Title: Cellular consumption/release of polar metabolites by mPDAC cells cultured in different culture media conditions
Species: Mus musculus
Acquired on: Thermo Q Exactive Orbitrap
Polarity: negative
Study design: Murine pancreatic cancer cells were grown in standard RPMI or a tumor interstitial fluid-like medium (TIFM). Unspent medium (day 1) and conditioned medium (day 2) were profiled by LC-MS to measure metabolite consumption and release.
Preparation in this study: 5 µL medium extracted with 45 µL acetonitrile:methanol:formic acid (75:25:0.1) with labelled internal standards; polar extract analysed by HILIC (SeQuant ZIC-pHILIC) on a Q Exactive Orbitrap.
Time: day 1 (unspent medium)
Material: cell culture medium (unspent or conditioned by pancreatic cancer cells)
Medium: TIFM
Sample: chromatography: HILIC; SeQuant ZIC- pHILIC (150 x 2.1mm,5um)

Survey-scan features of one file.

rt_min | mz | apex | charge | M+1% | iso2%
7.42 | 146.047 | 8.1e4 | - | - | -
7.42 | 141.987 | 5.8e4 | - | - | -
7.42 | 278.932 | 4.9e4 | - | - | -
7.42 | 128.981 | 4.0e4 | - | - | -
7.42 | 152.979 | 3.2e4 | - | - | -
7.42 | 107.017 | 2.5e4 | - | - | -
7.42 | 94.977 | 2.2e4 | - | - | -
7.44 | 88.005 | 1.8e5 | - | - | -
7.44 | 192.913 | 9.1e4 | - | - | -
7.44 | 273.885 | 8.8e4 | - | - | -
7.44 | 323.015 | 7.8e4 | - | - | -
7.44 | 151.064 | 7.6e4 | - | - | -
7.44 | 256.088 | 6.0e4 | - | - | -
7.44 | 131.038 | 4.6e4 | - | - | -
7.44 | 121.005 | 3.0e4 | - | - | -
7.44 | 144.031 | 2.6e4 | - | - | -
7.44 | 255.883 | 2.2e4 | - | - | -
7.44 | 256.929 | 2.1e4 | - | - | -
7.46 | 149.048 | 1.9e5 | - | - | -
7.46 | 137.037 | 1.2e5 | 1 | 11 | -
7.46 | 119.036 | 9.6e4 | - | - | -
7.46 | 136.041 | 7.1e4 | - | - | -
7.46 | 79.031 | 4.8e4 | - | - | -
7.46 | 190.957 | 4.6e4 | - | - | -
7.46 | 159.060 | 3.8e4 | - | - | -
7.46 | 150.964 | 3.7e4 | - | - | -
7.46 | 189.042 | 3.4e4 | - | - | -
7.46 | 244.962 | 3.1e4 | - | - | -
7.46 | 200.954 | 2.7e4 | - | - | -
7.46 | 114.021 | 2.6e4 | - | - | -
7.46 | 115.004 | 2.6e4 | - | - | -
7.46 | 177.035 | 2.5e4 | - | - | -
7.46 | 104.027 | 2.3e4 | - | - | -
7.46 | 404.889 | 2.2e4 | - | - | -
7.46 | 168.975 | 2.1e4 | - | - | -
7.46 | 179.078 | 2.0e4 | - | - | -
7.48 | 350.864 | 1.0e5 | - | - | -
7.48 | 274.883 | 4.6e4 | - | - | -
7.48 | 337.901 | 3.4e4 | - | - | -
7.48 | 220.962 | 3.1e4 | - | - | -
7.48 | 181.021 | 2.4e4 | - | - | -
7.50 | 254.884 | 1.4e5 | - | - | -
7.50 | 362.061 | 4.3e4 | - | - | -
7.50 | 173.083 | 3.2e4 | - | - | -
7.50 | 330.864 | 2.6e4 | - | - | -
7.50 | 209.936 | 2.5e4 | - | - | -
7.50 | 489.070 | 2.3e4 | - | - | -
7.50 | 474.847 | 2.1e4 | - | - | -
7.50 | 391.911 | 2.0e4 | - | - | -
7.52 | 124.992 | 1.4e5 | - | - | -
7.52 | 252.886 | 1.2e5 | - | - | -
7.52 | 411.093 | 9.3e4 | 1 | 19 | -
7.52 | 298.959 | 6.5e4 | - | - | -
7.52 | 236.955 | 6.0e4 | - | - | -
7.52 | 102.021 | 5.0e4 | - | - | -
7.52 | 237.952 | 4.0e4 | - | - | -
7.52 | 252.094 | 3.9e4 | - | - | -
7.52 | 155.948 | 3.5e4 | - | - | -
7.52 | 314.933 | 2.6e4 | - | - | -
7.52 | 179.087 | 2.4e4 | - | - | -
7.54 | 196.905 | 7.2e4 | - | - | -
7.54 | 277.966 | 7.0e4 | - | - | -
7.54 | 234.924 | 5.0e4 | - | - | -
7.54 | 485.137 | 2.8e4 | - | - | -
7.54 | 182.059 | 2.6e4 | - | - | -
7.56 | 310.905 | 1.9e5 | - | - | -
7.56 | 336.901 | 1.1e5 | - | - | -
7.56 | 276.934 | 7.7e4 | - | - | -
7.56 | 161.068 | 6.1e4 | - | - | -
7.56 | 292.894 | 5.5e4 | - | - | -
7.56 | 127.949 | 4.2e4 | - | - | -
7.56 | 370.872 | 4.0e4 | - | - | -
7.56 | 311.904 | 3.5e4 | - | - | -
7.56 | 335.905 | 3.5e4 | - | - | -
7.56 | 137.942 | 3.3e4 | - | - | -
7.56 | 312.902 | 3.2e4 | - | - | -
7.56 | 332.862 | 3.2e4 | - | - | -
7.58 | 313.934 | 1.1e5 | - | - | -
7.58 | 259.078 | 1.0e5 | 1 | 16 | -
7.58 | 433.044 | 3.6e4 | - | - | -
7.58 | 414.879 | 3.4e4 | - | - | -
7.58 | 637.913 | 2.9e4 | - | - | -
7.58 | 101.025 | 2.8e4 | - | - | -
7.58 | 115.004 | 2.7e4 | - | - | -
7.58 | 499.153 | 2.3e4 | - | - | -
7.58 | 103.023 | 2.2e4 | - | - | -
7.62 | 154.949 | 2.3e5 | - | - | -
7.62 | 199.039 | 2.0e5 | - | - | -
7.62 | 263.146 | 1.1e5 | - | - | -
7.62 | 373.006 | 1.0e5 | - | - | -
7.62 | 270.113 | 4.0e4 | - | - | -
7.62 | 311.954 | 2.7e4 | - | - | -
7.64 | 166.027 | 1.7e5 | - | - | -
7.64 | 171.068 | 1.5e5 | 1 | 9 | -
7.64 | 233.926 | 8.2e4 | - | - | -
7.64 | 241.107 | 5.1e4 | - | - | -
7.64 | 336.010 | 3.7e4 | - | - | -
7.64 | 212.062 | 3.4e4 | - | - | -
7.64 | 194.942 | 2.9e4 | - | - | -
7.64 | 753.667 | 2.3e4 | - | - | -
7.66 | 128.073 | 1.8e5 | - | - | -
7.66 | 368.017 | 3.2e4 | - | - | -
7.66 | 292.036 | 2.8e4 | - | - | -
7.66 | 334.966 | 2.2e4 | - | - | -
7.66 | 206.952 | 2.2e4 | - | - | -
7.66 | 90.972 | 2.1e4 | - | - | -
7.66 | 79.157 | 1.9e4 | - | - | -
7.66 | 74.025 | 1.9e4 | - | - | -
7.68 | 76.971 | 2.2e5 | - | - | -
7.68 | 291.039 | 2.6e4 | - | - | -
7.68 | 204.915 | 2.3e4 | - | - | -
7.68 | 145.057 | 2.0e4 | - | - | -
7.70 | 162.044 | 9.8e4 | - | - | -
7.70 | 159.068 | 3.4e4 | - | - | -
7.70 | 220.938 | 2.7e4 | - | - | -
7.70 | 115.004 | 2.4e4 | - | - | -
7.70 | 215.058 | 2.0e4 | - | - | -
7.72 | 198.956 | 1.3e5 | - | - | -
7.72 | 151.020 | 6.6e4 | - | - | -
7.72 | 159.480 | 3.8e4 | - | - | -
7.72 | 249.105 | 3.6e4 | - | - | -
7.72 | 275.938 | 2.6e4 | - | - | -
7.72 | 142.918 | 2.6e4 | - | - | -
7.72 | 195.161 | 2.5e4 | - | - | -
7.72 | 120.333 | 2.3e4 | - | - | -
7.72 | 76.873 | 2.2e4 | - | - | -
7.72 | 458.843 | 2.0e4 | - | - | -
7.74 | 320.898 | 3.6e4 | - | - | -
7.74 | 423.072 | 2.1e4 | - | - | -
7.76 | 184.970 | 4.5e4 | - | - | -
7.76 | 285.088 | 4.2e4 | - | - | -
7.76 | 162.962 | 3.9e4 | - | - | -
7.76 | 233.976 | 2.9e4 | - | - | -
7.76 | 662.398 | 1.9e4 | - | - | -
7.78 | 151.034 | 9.8e4 | - | - | -
7.78 | 213.002 | 4.3e4 | - | - | -
7.78 | 280.071 | 3.2e4 | - | - | -
7.80 | 152.025 | 1.9e5 | 1 | 5 | -
7.80 | 137.988 | 1.3e5 | - | - | -
7.80 | 325.044 | 3.5e4 | - | - | -
7.80 | 358.883 | 3.1e4 | - | - | -
7.80 | 85.030 | 2.9e4 | - | - | -
7.80 | 235.010 | 2.8e4 | - | - | -
7.80 | 139.977 | 2.7e4 | - | - | -
7.80 | 340.129 | 2.3e4 | - | - | -
7.80 | 140.920 | 2.3e4 | - | - | -
7.80 | 242.963 | 2.2e4 | - | - | -
7.82 | 324.994 | 2.7e5 | 1 | 9 | 6
7.82 | 76.971 | 2.6e5 | - | - | -
7.82 | 188.941 | 1.0e5 | - | - | -
7.82 | 173.010 | 8.2e4 | - | - | -
7.82 | 156.044 | 3.2e4 | - | - | -
7.82 | 145.985 | 2.4e4 | - | - | -
7.82 | 290.023 | 2.4e4 | - | - | -
7.82 | 104.004 | 2.2e4 | - | - | -
7.82 | 143.072 | 2.1e4 | - | - | -
7.84 | 122.969 | 6.6e4 | - | - | -
7.84 | 389.161 | 5.1e4 | 1 | 39 | -
7.84 | 250.953 | 3.7e4 | - | - | -
7.84 | 384.961 | 3.6e4 | - | - | -
7.84 | 232.952 | 3.5e4 | - | - | -
7.84 | 323.033 | 3.0e4 | - | - | -
7.84 | 159.482 | 2.5e4 | - | - | -
7.84 | 346.942 | 2.1e4 | - | - | -
7.86 | 228.934 | 5.3e4 | - | - | -
7.86 | 230.954 | 3.7e4 | - | - | -
7.86 | 256.034 | 3.7e4 | - | - | -
7.86 | 276.533 | 3.5e4 | - | - | -
7.86 | 134.974 | 2.8e4 | - | - | -
7.86 | 151.036 | 2.8e4 | - | - | -
7.86 | 398.876 | 2.6e4 | - | - | -
7.86 | 94.993 | 2.4e4 | - | - | -
7.86 | 463.206 | 2.0e4 | - | - | -
7.88 | 208.936 | 2.1e5 | - | - | -
7.88 | 151.034 | 9.8e4 | - | - | -
7.88 | 173.058 | 4.9e4 | - | - | -
7.88 | 150.019 | 3.8e4 | - | - | -
7.88 | 200.097 | 2.9e4 | - | - | -
7.88 | 284.270 | 2.9e4 | - | - | -
7.88 | 115.004 | 2.9e4 | - | - | -
7.88 | 156.945 | 2.5e4 | - | - | -
7.88 | 865.183 | 2.3e4 | - | - | -
7.88 | 185.966 | 2.2e4 | - | - | -
7.90 | 174.956 | 2.0e5 | - | - | -
7.90 | 286.914 | 4.1e4 | - | - | -
7.90 | 164.985 | 3.1e4 | - | - | -
7.90 | 122.026 | 2.4e4 | - | - | -
7.90 | 151.012 | 2.2e4 | - | - | -
7.90 | 289.108 | 2.1e4 | - | - | -
7.92 | 298.916 | 6.7e4 | - | - | -
7.92 | 166.959 | 5.6e4 | - | - | -
7.92 | 333.137 | 3.6e4 | - | - | -
7.92 | 156.007 | 2.8e4 | - | - | -
7.92 | 297.920 | 2.5e4 | - | - | -
7.92 | 257.927 | 2.2e4 | - | - | -
7.92 | 288.911 | 2.2e4 | - | - | -
7.94 | 210.933 | 7.7e4 | - | - | -
7.94 | 258.923 | 5.8e4 | - | - | -
7.94 | 355.069 | 5.5e4 | - | - | -
7.96 | 288.024 | 1.0e5 | - | - | -
